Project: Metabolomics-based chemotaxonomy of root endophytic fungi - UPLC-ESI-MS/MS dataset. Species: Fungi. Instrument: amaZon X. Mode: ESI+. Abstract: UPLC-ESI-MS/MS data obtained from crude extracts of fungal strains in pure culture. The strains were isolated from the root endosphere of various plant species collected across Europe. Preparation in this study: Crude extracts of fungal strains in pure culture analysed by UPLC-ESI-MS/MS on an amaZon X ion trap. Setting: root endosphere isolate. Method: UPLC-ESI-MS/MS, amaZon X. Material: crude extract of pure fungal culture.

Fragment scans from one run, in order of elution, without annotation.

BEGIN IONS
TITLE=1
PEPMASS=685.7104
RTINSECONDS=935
262.009 45
354.984 34
429.026 100
430.066 50
527.273 24
533.397 40
540.300 32
665.309 46
667.513 25
669.343 57
END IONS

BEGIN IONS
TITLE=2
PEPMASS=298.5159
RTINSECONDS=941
140.116 59
165.193 52
172.928 57
176.979 77
187.101 87
193.178 50
207.240 57
255.242 57
263.178 54
281.112 100
END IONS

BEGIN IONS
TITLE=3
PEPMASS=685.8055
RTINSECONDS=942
251.023 19
327.046 18
355.026 26
371.143 20
429.046 100
429.347 30
430.058 19
431.150 28
668.388 70
669.473 18
END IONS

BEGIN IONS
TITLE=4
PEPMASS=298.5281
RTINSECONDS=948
123.116 40
133.115 82
149.146 20
162.897 23
195.147 56
199.236 100
279.150 81
280.715 28
281.088 50
281.958 20
END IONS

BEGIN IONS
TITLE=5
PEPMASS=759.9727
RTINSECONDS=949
270.048 29
425.165 28
480.344 100
481.277 20
498.407 37
499.421 17
521.788 19
672.482 18
723.914 17
739.528 20
END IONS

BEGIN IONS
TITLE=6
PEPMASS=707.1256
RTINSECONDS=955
232.879 10
323.304 92
324.315 22
365.292 14
551.278 33
607.382 90
663.450 100
688.732 15
689.437 70
690.337 22
END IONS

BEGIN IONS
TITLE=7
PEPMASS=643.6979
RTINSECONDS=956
233.125 100
309.241 86
323.022 39
371.196 50
425.270 52
459.225 41
616.328 44
625.275 90
631.405 68
631.772 53
END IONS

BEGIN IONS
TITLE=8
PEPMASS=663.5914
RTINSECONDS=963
495.232 31
496.201 16
543.396 3
551.299 91
552.288 33
607.344 100
608.313 30
END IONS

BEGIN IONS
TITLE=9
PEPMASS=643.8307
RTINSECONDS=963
233.106 53
308.240 29
309.306 100
349.132 39
407.000 38
459.233 39
625.322 50
631.160 35
631.526 38
631.925 46
END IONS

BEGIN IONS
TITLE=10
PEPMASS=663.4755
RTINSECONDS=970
297.288 6
447.360 5
495.269 29
496.248 26
543.398 7
551.288 100
552.286 40
607.325 86
608.333 32
651.014 6
END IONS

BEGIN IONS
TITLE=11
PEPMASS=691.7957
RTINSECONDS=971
233.081 16
255.302 6
269.315 6
283.276 8
323.297 100
324.328 34
363.367 11
381.335 10
673.167 6
674.473 6
END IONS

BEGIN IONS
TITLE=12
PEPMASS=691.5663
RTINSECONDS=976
233.138 16
297.209 19
311.300 11
323.335 100
324.299 22
363.328 11
517.356 37
573.307 10
619.803 9
655.483 9
END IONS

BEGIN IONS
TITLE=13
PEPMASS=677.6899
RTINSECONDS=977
233.166 100
283.289 92
291.196 48
350.016 49
541.310 43
614.388 63
633.386 68
657.210 43
665.660 64
667.211 46
END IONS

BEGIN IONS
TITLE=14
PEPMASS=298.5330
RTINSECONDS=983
219.183 45
245.059 73
246.272 64
262.997 59
268.273 69
279.134 92
280.126 49
280.915 53
281.301 100
296.366 52
END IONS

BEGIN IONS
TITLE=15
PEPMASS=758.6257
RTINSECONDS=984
267.003 42
298.957 39
300.247 17
324.142 32
355.013 32
414.978 43
429.066 100
430.023 28
503.018 65
503.997 16
END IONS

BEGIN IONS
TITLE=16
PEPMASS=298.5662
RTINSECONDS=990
104.080 43
124.996 86
125.149 36
125.959 100
175.178 44
179.209 83
183.147 40
262.092 56
268.241 39
279.178 60
END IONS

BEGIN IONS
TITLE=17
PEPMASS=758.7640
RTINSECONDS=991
266.987 37
299.013 29
324.182 18
324.915 19
355.023 30
414.969 40
429.038 100
430.056 28
502.980 62
503.959 26
END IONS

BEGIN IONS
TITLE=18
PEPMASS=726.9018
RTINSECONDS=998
232.975 12
532.805 12
556.319 10
561.326 11
664.435 12
681.340 100
681.534 13
682.418 35
690.569 8
709.603 8
END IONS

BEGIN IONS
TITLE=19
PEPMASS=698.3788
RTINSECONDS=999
233.051 10
432.899 11
482.832 11
621.427 9
681.372 100
682.006 8
682.394 56
684.615 13
684.963 26
685.424 21
END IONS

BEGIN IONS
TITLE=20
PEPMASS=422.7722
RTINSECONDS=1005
134.146 16
148.090 11
239.122 7
322.270 8
336.283 100
337.241 35
350.289 10
405.282 18
406.281 7
407.358 9
END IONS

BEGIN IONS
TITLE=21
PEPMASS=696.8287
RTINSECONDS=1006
233.079 100
291.231 54
425.162 64
467.256 60
482.085 61
556.356 67
599.305 78
659.509 71
677.357 54
679.411 80
END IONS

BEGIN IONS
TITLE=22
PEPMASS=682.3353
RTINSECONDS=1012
233.092 94
298.867 46
328.394 51
423.856 57
532.707 47
580.741 47
656.380 71
657.183 63
663.375 69
670.505 100
END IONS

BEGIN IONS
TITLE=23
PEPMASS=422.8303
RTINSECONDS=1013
134.099 7
148.153 13
239.098 8
322.242 8
336.250 100
337.279 26
350.256 11
351.257 7
405.282 25
407.295 19
END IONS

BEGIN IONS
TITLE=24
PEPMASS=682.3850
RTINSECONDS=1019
233.146 100
326.803 52
406.268 45
425.343 48
541.262 43
558.367 50
657.340 97
664.805 46
669.763 48
670.129 55
END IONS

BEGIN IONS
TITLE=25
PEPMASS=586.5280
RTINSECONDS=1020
281.206 3
474.314 55
475.324 33
476.206 5
530.350 100
531.309 25
532.354 4
568.346 3
569.397 4
END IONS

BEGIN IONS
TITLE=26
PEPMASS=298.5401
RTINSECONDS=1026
101.019 29
165.851 50
174.959 28
200.178 30
250.741 38
252.741 29
253.099 27
270.334 30
280.086 30
280.976 100
END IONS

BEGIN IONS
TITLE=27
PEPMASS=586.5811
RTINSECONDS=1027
281.251 26
283.294 23
371.245 12
372.183 12
474.326 65
475.297 34
530.322 100
531.299 35
568.372 16
569.258 14
END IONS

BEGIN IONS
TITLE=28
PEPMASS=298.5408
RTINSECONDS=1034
114.084 32
125.053 39
133.084 50
141.147 39
155.115 43
170.146 32
218.990 28
253.054 100
255.303 96
281.135 79
END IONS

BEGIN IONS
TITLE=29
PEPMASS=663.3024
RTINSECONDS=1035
489.465 3
495.241 34
496.253 23
543.304 5
551.281 100
552.295 40
607.312 92
608.340 30
END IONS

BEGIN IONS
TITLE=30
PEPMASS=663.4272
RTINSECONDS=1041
495.245 25
496.258 18
551.292 100
552.301 35
607.294 93
607.849 4
608.319 35
END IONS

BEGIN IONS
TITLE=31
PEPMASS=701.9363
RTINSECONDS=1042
233.151 100
354.985 57
371.143 72
425.323 68
465.315 65
656.334 76
674.412 63
682.596 99
684.446 53
685.350 64
END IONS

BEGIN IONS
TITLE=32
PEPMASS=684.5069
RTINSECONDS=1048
268.955 5
284.946 4
324.968 7
355.069 20
356.053 6
358.955 8
360.940 4
429.034 100
430.021 45
431.027 11
END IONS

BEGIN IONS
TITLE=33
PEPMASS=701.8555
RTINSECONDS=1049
233.128 46
291.153 49
355.118 42
371.080 52
407.270 50
503.293 51
598.314 42
682.643 100
689.529 48
690.028 41
END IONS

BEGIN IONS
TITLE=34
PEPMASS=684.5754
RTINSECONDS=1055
285.000 4
324.926 5
355.050 21
355.979 6
358.875 4
359.963 7
375.064 3
429.039 100
430.016 27
431.008 12
END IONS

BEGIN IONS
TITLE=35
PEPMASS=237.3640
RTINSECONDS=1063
108.027 5
118.055 100
149.983 10
177.049 7
177.903 3
195.043 22
END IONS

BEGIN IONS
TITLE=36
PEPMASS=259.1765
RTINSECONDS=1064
168.071 6
173.968 100
175.170 10
212.248 6
230.916 8
233.840 14
234.773 10
239.073 16
240.092 30
241.177 7
END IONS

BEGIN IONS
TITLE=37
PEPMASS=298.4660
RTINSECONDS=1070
100.074 29
213.959 30
235.098 35
252.777 100
256.280 48
261.239 37
263.096 42
273.771 72
279.120 37
285.897 50
END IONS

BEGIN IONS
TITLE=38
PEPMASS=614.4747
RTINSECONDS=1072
309.130 10
314.998 7
327.181 9
356.996 11
415.238 100
416.287 8
595.367 7
596.366 12
597.352 61
598.399 11
END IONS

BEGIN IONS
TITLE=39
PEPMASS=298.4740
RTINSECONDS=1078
132.915 61
149.147 34
186.015 100
220.798 42
251.854 44
273.760 85
274.873 42
280.297 32
280.902 47
283.906 33
END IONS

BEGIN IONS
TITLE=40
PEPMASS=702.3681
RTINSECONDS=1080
282.272 4
503.269 5
656.478 4
664.559 18
665.653 4
682.635 100
683.063 4
683.619 45
684.709 12
685.480 7
END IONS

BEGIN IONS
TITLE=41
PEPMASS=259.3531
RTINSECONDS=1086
173.966 100
200.117 11
212.248 12
230.278 31
231.065 14
235.815 28
240.033 42
240.975 17
241.859 41
243.778 13
END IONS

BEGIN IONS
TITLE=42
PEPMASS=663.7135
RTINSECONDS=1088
495.234 18
496.229 24
543.358 14
549.263 16
551.271 98
552.315 46
553.218 7
607.310 100
608.323 24
647.315 7
END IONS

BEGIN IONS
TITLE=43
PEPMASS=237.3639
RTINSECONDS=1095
101.996 4
108.020 6
118.046 100
150.022 10
177.047 10
178.039 3
195.025 18
218.858 3
END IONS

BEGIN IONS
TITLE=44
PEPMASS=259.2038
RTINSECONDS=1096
173.950 100
216.945 25
230.168 11
230.931 11
235.836 62
236.809 23
239.966 31
241.140 22
241.827 49
244.865 13
END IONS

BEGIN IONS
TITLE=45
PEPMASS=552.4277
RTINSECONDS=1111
361.874 100
362.879 12
471.695 13
473.271 13
491.459 19
491.887 23
492.478 26
494.089 12
523.135 13
523.613 18
END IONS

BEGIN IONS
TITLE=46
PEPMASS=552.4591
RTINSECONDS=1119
359.940 13
361.895 100
362.866 16
471.695 17
492.525 17
492.941 16
493.458 12
493.828 11
494.727 15
523.519 15
END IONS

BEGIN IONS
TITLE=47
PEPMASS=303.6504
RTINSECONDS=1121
278.780 11
280.195 3
280.791 100
281.262 4
281.821 11
282.291 5
283.257 5
286.141 4
END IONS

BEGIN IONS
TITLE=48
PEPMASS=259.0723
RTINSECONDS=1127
115.122 13
173.950 100
212.188 12
212.964 26
216.896 16
230.875 17
235.772 84
237.301 19
237.786 15
241.845 51
END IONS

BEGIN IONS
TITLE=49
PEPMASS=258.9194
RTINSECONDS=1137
173.970 77
213.043 27
216.941 35
231.158 21
233.791 49
234.776 19
235.847 100
240.062 21
241.233 17
241.918 35
END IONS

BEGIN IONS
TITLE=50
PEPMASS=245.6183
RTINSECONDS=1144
120.120 12
133.079 21
157.102 12
171.095 10
185.084 45
189.122 17
199.096 100
209.126 13
217.197 19
227.073 44
END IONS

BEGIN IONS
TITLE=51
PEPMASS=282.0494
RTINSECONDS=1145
156.178 13
165.105 17
167.122 14
227.093 26
241.822 21
245.102 56
245.251 14
247.221 44
263.169 100
265.173 37
END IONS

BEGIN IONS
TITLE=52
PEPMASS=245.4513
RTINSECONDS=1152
119.150 12
157.193 15
159.112 26
173.001 21
185.074 45
189.146 28
199.118 100
209.103 11
217.142 24
227.158 64
END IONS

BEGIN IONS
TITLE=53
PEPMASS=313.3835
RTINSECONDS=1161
109.085 100
123.134 53
137.087 51
180.959 53
238.945 49
243.228 56
253.317 50
257.075 60
257.239 40
267.204 42
END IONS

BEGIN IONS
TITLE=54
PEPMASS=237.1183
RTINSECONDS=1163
101.929 5
118.078 100
123.084 7
150.003 9
177.087 10
177.866 6
189.116 13
191.006 5
193.084 13
195.025 44
END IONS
